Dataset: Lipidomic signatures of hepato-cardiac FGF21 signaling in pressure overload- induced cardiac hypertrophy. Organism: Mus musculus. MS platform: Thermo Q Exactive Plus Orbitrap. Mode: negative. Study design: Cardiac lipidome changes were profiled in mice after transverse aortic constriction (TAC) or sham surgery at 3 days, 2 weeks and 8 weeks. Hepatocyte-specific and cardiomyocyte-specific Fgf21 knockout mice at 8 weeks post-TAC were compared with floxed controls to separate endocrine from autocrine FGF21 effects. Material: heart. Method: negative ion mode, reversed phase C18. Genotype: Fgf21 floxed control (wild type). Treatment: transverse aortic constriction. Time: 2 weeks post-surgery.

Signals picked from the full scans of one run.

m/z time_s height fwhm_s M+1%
285.0005 570 9.8e4 11 -
463.0223 570 1.0e5 4 -
777.5666 572 1.9e5 14 -
595.0237 572 8.2e4 8 -
789.8158 573 2.2e5 9 -
938.4711 575 3.2e5 13 -
791.2704 575 2.8e5 11 -
197.7627 575 1.3e5 9 -
776.5617 575 3.4e5 15 -
846.5505 575 2.0e5 7 -
936.4327 575 1.9e5 20 -
419.2574 575 1.8e5 12 -
820.5825 577 1.1e5 7 -
889.5807 577 3.5e5 5 63
789.8099 577 2.6e5 5 -
772.5317 579 1.2e5 5 -
627.0292 579 6.3e4 99 -
700.5302 580 2.0e5 9 62
220.8867 580 1.7e5 6 -
858.5285 580 1.6e5 8 -
850.5612 580 1.3e5 11 -
317.0069 580 1.1e5 6 -
187.9408 580 8.1e4 5 -
571.0412 580 6.9e4 37 -
258.9008 581 1.6e5 11 -
746.7135 581 1.1e5 6 75
201.8582 581 8.7e4 4 -
495.0288 581 8.0e4 24 -
545.0257 581 7.4e4 30 -
673.0517 581 6.8e4 15 -
745.7070 581 6.8e4 5 -
224.9953 581 6.3e4 32 -
848.4555 581 2.0e5 9 76
349.0132 581 9.4e4 14 -
491.0167 581 7.3e4 4 -
722.5035 582 2.4e5 5 39
625.5169 582 9.2e4 6 -
413.0059 582 6.7e4 32 -
851.5642 583 7.4e4 26 -
695.5046 583 7.0e4 10 -
802.5617 583 6.7e4 11 -
621.0381 583 6.6e4 7 -
212.9101 583 1.1e5 5 -
353.0050 583 7.4e4 38 -
657.0570 583 6.7e4 24 -
906.6240 584 1.1e5 10 57
789.6144 584 1.0e5 10 -
230.9880 584 8.1e4 3 -
777.6138 585 3.0e5 8 51
779.5653 585 1.2e5 13 -
433.0485 585 8.0e4 34 -
551.0335 585 7.9e4 14 -
479.0339 585 7.8e4 215 -
557.0253 585 7.8e4 10 -
245.0040 585 7.7e4 5 -
205.0086 585 7.3e4 36 -
834.5307 585 7.1e4 8 -
171.0064 585 6.3e4 9 -
212.9972 585 9.7e4 7 -
579.0281 585 8.1e4 66 -
451.0029 585 7.3e4 11 -
230.9881 585 7.3e4 6 -
819.5768 586 1.4e5 7 -
427.0213 586 7.3e4 29 -
517.0313 586 6.9e4 68 -
565.0122 586 6.6e4 30 -
399.0267 586 6.6e4 7 -
727.5488 587 1.1e5 9 -
772.5963 587 7.2e4 9 -
281.0057 587 7.2e4 27 -
358.9957 587 7.0e4 27 -
838.5971 587 2.0e5 10 -
355.0203 587 1.4e5 30 -
897.4592 587 1.1e5 9 -
180.9907 587 7.4e4 30 -
334.9975 587 7.2e4 13 -
559.0217 587 7.0e4 65 -
245.0040 587 6.8e4 3 -
194.9234 587 6.6e4 31 -
818.5727 588 2.3e5 6 -
241.0102 588 1.5e5 30 -
200.9972 588 1.4e5 37 -
276.9916 588 8.0e4 33 -
793.5807 588 7.5e4 13 -
389.0062 588 7.2e4 9 -
332.9985 588 7.0e4 14 -
523.0403 588 6.9e4 21 -
461.0436 588 6.5e4 32 -
762.5452 589 3.6e5 10 57
419.0329 589 1.1e5 31 -
369.0361 589 8.5e4 28 -
206.9417 589 7.7e4 13 -
277.0107 589 6.7e4 28 -
573.0375 589 6.3e4 38 -
821.5674 590 9.3e4 13 -
884.5445 590 9.2e4 14 -
423.0083 590 9.0e4 28 -
164.9957 590 7.3e4 28 -
236.9953 590 7.2e4 28 -
217.0087 590 6.5e4 20 -
726.5466 590 2.5e5 8 -
944.5698 590 2.5e5 17 -
839.6000 590 1.1e5 11 -
301.0119 590 9.3e4 27 -
204.9886 590 7.9e4 34 -
331.0029 590 7.4e4 15 -
185.0021 590 6.9e4 65 -
603.0478 590 6.4e4 15 -
173.9250 591 2.0e5 12 -
187.9772 591 1.4e5 12 -
323.0138 591 1.3e5 31 -
561.0372 591 1.0e5 12 -
746.5140 591 9.2e4 30 -
451.0393 591 8.8e4 23 -
365.0249 591 8.1e4 29 -
156.8936 591 7.7e4 19 -
563.0335 591 6.4e4 53 -
190.9927 591 6.4e4 61 -
435.0276 591 6.3e4 117 -
898.5811 591 1.7e5 17 49
792.5776 591 1.7e5 13 -
429.0371 591 9.4e4 34 -
391.0025 591 8.3e4 35 -
499.0212 591 7.9e4 59 -
865.6066 591 7.6e4 8 -
240.9903 591 6.8e4 26 -
164.8943 591 6.5e4 26 -
303.0075 591 6.4e4 25 -
619.0215 591 6.4e4 30 -
822.5611 591 6.3e4 11 -
162.8922 592 1.5e5 13 -
519.0271 592 1.1e5 33 -
816.4508 592 1.1e5 13 59
353.0247 592 7.6e4 29 -
230.9879 592 6.5e4 2 -
513.0361 592 6.3e4 36 -
447.0277 593 9.7e4 32 -
333.0187 593 9.1e4 28 -
533.0426 593 8.2e4 64 -
305.0031 593 7.2e4 4 -
385.0313 593 6.5e4 27 -
401.0424 593 6.3e4 29 -
820.5645 593 1.7e5 15 -
945.5726 593 1.6e5 17 -
847.5828 593 9.9e4 17 -
223.0194 593 8.7e4 24 -
493.0497 593 6.7e4 24 -
367.0041 593 6.7e4 51 -
689.0626 593 6.5e4 8 -
204.9396 594 1.2e5 25 -
159.8926 594 1.1e5 24 -
230.9880 594 7.5e4 3 -
385.0117 594 6.4e4 29 -
305.0232 594 1.0e5 30 -
160.8915 594 8.4e4 24 -
245.0041 594 7.7e4 11 -
198.9409 594 7.2e4 34 -
171.0063 594 6.7e4 21 -
477.0182 594 6.4e4 32 -
978.5234 595 2.8e5 18 -
511.0400 595 1.0e5 32 -
529.0309 595 9.1e4 32 -
395.0153 595 7.7e4 61 -
784.5504 595 7.3e4 13 -
255.0261 595 6.5e4 32 -
176.9970 595 9.2e4 25 -
308.9981 595 9.2e4 30 -
800.5607 595 9.1e4 9 -
643.0409 595 8.4e4 65 -
525.0193 595 6.5e4 23 -
607.0596 596 6.4e4 20 -
980.5244 597 2.4e5 19 43
469.0297 597 1.1e5 31 -
754.5397 597 1.0e5 11 50
853.6442 597 1.0e5 14 54
449.0237 597 7.3e4 27 -
379.0207 597 6.4e4 26 -
291.0074 597 1.5e5 27 -
351.0091 597 1.3e5 35 -
214.9930 597 9.5e4 32 -
321.0182 597 8.5e4 21 -
686.5138 597 7.2e4 13 -
274.9960 597 6.9e4 18 -
864.4556 597 6.8e4 11 -
206.9719 597 6.8e4 24 -
336.9935 597 6.6e4 29 -
495.0090 597 6.3e4 14 -
865.4529 598 2.0e5 14 49
387.0268 598 1.1e5 30 -
195.0065 598 6.9e4 54 -
298.9963 598 6.9e4 61 -
267.0064 599 9.0e4 36 -
858.6153 599 2.6e5 15 -
218.9880 599 1.6e5 35 -
152.9957 599 1.1e5 31 -
340.8600 599 1.0e5 12 -
445.0122 599 7.0e4 22 -
341.8579 600 1.8e5 11 -
257.0052 600 7.4e4 32 -
307.0024 600 6.6e4 26 -
794.5722 601 1.0e5 12 -
371.0153 601 8.7e4 31 -
417.0173 601 8.3e4 62 -
509.0244 601 7.2e4 30 -
804.5565 601 3.0e5 10 51
527.0155 601 6.5e4 27 -
399.0269 601 6.3e4 21 -
467.0143 601 6.3e4 33 -
342.8556 602 2.0e5 13 -
337.0299 602 1.3e5 28 -
226.9943 602 1.3e5 29 -
202.9929 602 9.7e4 30 -
194.9878 602 8.9e4 30 -
547.0217 602 8.8e4 38 -
187.1060 602 8.2e4 27 -
343.8534 602 6.6e4 9 -
295.0014 604 6.8e4 30 -
255.0062 605 6.4e4 32 -
608.5268 606 1.4e5 8 45
335.0142 606 7.6e4 17 -
483.0455 606 7.3e4 35 -
905.4406 606 9.4e4 6 -
230.9880 606 6.5e4 3 -
212.9101 607 1.8e5 8 -
431.0162 607 8.5e4 18 -
657.0400 607 6.8e4 13 -
917.4739 608 1.8e5 11 -
712.5293 608 9.5e4 14 -
453.0185 608 8.3e4 52 -
709.0331 608 7.5e4 9 -
623.0343 608 7.0e4 27 -
814.5614 609 8.2e4 24 -
629.0251 609 7.2e4 19 -
429.0177 609 7.0e4 20 -
248.9991 609 6.8e4 34 -
661.0517 609 6.5e4 4 -
401.0059 610 8.0e4 62 -
559.0413 610 7.3e4 32 -
481.0130 610 7.3e4 9 -
467.0339 610 6.9e4 50 -
763.5699 610 1.8e5 20 -
189.0071 610 7.1e4 37 -
595.0229 610 7.1e4 130 -
231.9312 611 3.5e5 3 -
835.5311 611 1.5e5 17 -
187.9408 611 9.9e4 11 -
885.4396 611 7.7e4 9 -
715.0416 611 6.8e4 28 -
503.0158 611 6.5e4 20 -
701.0455 611 6.4e4 10 -
381.0199 612 8.4e4 26 -
575.0530 612 7.7e4 61 -
235.0030 612 6.8e4 14 -
767.2358 612 8.8e4 5 53
413.0258 612 7.9e4 81 -
427.0213 612 7.2e4 33 -
912.4313 613 1.4e5 12 58
792.5765 614 1.9e5 4 42
765.8410 614 1.0e5 5 -
363.0295 614 7.0e4 14 -
591.0477 614 6.3e4 28 -
910.4313 614 1.1e5 14 74
765.8489 614 8.2e4 13 -
563.0164 614 7.5e4 15 -
299.0163 614 7.3e4 15 -
481.3328 614 6.6e4 16 -
659.0357 614 6.4e4 40 -
202.9964 614 6.3e4 7 -
258.9007 615 2.5e5 10 -
531.0271 615 6.8e4 5 -
525.0191 615 6.5e4 27 -
906.4316 615 6.5e4 11 -
505.0323 615 6.3e4 25 -
159.9743 616 3.3e5 4 -
914.4714 616 3.3e5 20 -
763.5500 616 2.6e5 12 -
815.6293 616 1.9e5 13 -
463.0225 616 8.7e4 12 -
541.0507 616 7.3e4 14 -
471.0089 616 6.8e4 51 -
657.0567 616 6.5e4 38 -
834.5284 616 2.8e5 17 -
842.4650 616 2.0e5 11 -
585.5299 616 1.7e5 9 -
811.5691 616 1.0e5 9 -
417.0010 616 7.6e4 7 -
419.2576 616 7.1e4 10 -
599.0351 616 7.1e4 67 -
565.0125 616 6.3e4 28 -
301.0119 617 7.8e4 28 -
870.4741 617 7.6e4 11 -
267.0099 617 7.2e4 17 -
698.5041 617 7.0e4 7 -
365.0057 617 6.5e4 22 -
909.4314 618 8.6e4 11 -
567.0281 618 7.6e4 28 -
843.4678 618 1.1e5 10 -
230.9880 618 7.4e4 5 -
591.0285 618 7.3e4 28 -
549.0381 618 6.8e4 29 -
584.5266 619 3.5e5 9 -
810.5662 619 1.8e5 9 -
896.4983 619 8.4e4 17 -
161.9124 619 7.0e4 12 -
597.0190 619 8.9e4 62 -
589.0321 619 6.7e4 93 -
661.0320 620 7.3e4 25 -
874.4707 621 9.0e4 10 -
801.5658 622 2.0e5 14 -
940.4879 622 1.4e5 9 -
164.9957 622 6.9e4 25 -
201.8582 622 2.7e5 23 -
198.8635 622 1.7e5 21 -
905.4406 622 8.1e4 10 -
212.9102 623 2.6e5 18 -
245.0041 623 8.7e4 13 -
860.5435 623 7.7e4 9 -
931.4565 624 7.5e4 7 62
840.6135 625 1.8e5 14 58
200.1185 625 1.3e5 23 -
205.0086 625 6.4e4 30 -
1090.4148 625 6.3e4 4 -
289.0118 625 7.1e4 60 -
818.5725 626 1.7e5 9 -
273.0170 626 1.3e5 24 -
212.9973 626 9.5e4 35 -
509.0245 626 6.7e4 31 -
252.9905 626 6.4e4 36 -
467.0147 626 6.3e4 22 -
820.5859 627 1.7e5 10 57
245.0042 627 6.5e4 4 -
241.0103 628 1.4e5 23 -
202.8564 628 7.5e4 16 -
215.8454 629 2.7e5 10 -
199.8502 629 1.5e5 7 -
259.9010 629 9.5e4 17 -
819.5757 629 8.7e4 11 -
187.1060 629 7.1e4 22 -
356.9083 629 7.1e4 6 -
341.8581 629 2.1e5 9 -
173.9251 629 1.8e5 7 -
187.9773 629 1.5e5 11 -
770.5721 629 1.4e5 11 43
287.9040 629 1.3e5 4 -
301.9560 629 1.1e5 10 -
180.9883 629 1.1e5 21 -
332.8273 629 1.0e5 10 -
835.6070 629 8.9e4 12 -
187.9409 629 8.7e4 9 -
953.4856 629 7.5e4 11 66
695.5045 630 1.3e5 15 47
726.5463 630 7.1e4 12 -
206.9720 630 6.4e4 16 -
343.8535 630 6.4e4 13 -
291.0075 631 1.2e5 25 -
250.9948 631 1.2e5 26 -
209.0036 631 9.8e4 18 -
183.0064 631 6.8e4 60 -
868.6087 631 2.2e5 11 57
834.6034 631 1.7e5 11 -
238.9946 631 7.7e4 26 -
314.8611 631 7.0e4 10 -
629.0253 631 6.4e4 190 -
397.0310 631 6.4e4 67 -
230.9877 632 8.1e4 7 -
449.0238 632 6.9e4 28 -
224.9979 632 6.5e4 19 -
355.0204 633 1.4e5 25 -
358.9956 633 7.6e4 28 -
353.0050 633 7.5e4 16 -
259.0011 634 1.2e5 24 -
399.0267 634 6.7e4 15 -
255.0262 634 6.5e4 23 -
234.9996 635 8.2e4 25 -
712.5298 636 3.0e5 11 51
881.4405 636 8.5e4 7 -
245.0042 636 7.9e4 16 -
841.6449 636 7.9e4 10 50
1029.5385 636 7.3e4 11 70
264.9909 636 6.9e4 20 -
271.0012 636 6.9e4 21 -
890.4712 637 2.3e5 12 -
315.0078 637 7.1e4 27 -
445.0319 638 9.8e4 22 -
577.0321 638 8.0e4 84 -
673.0514 638 7.3e4 15 -
321.0183 638 6.8e4 27 -
421.0124 639 8.1e4 26 -
413.0060 639 8.0e4 26 -
276.9916 639 7.2e4 20 -
1487.0887 639 3.5e5 9 54
810.5282 639 1.3e5 12 -
593.0437 639 7.9e4 37 -
527.0349 639 7.9e4 29 -
443.0161 639 6.8e4 55 -
675.0473 639 6.6e4 122 -
581.0440 639 6.5e4 61 -
331.0228 639 6.4e4 17 -
545.0260 640 7.9e4 41 -
615.0464 640 7.5e4 22 -
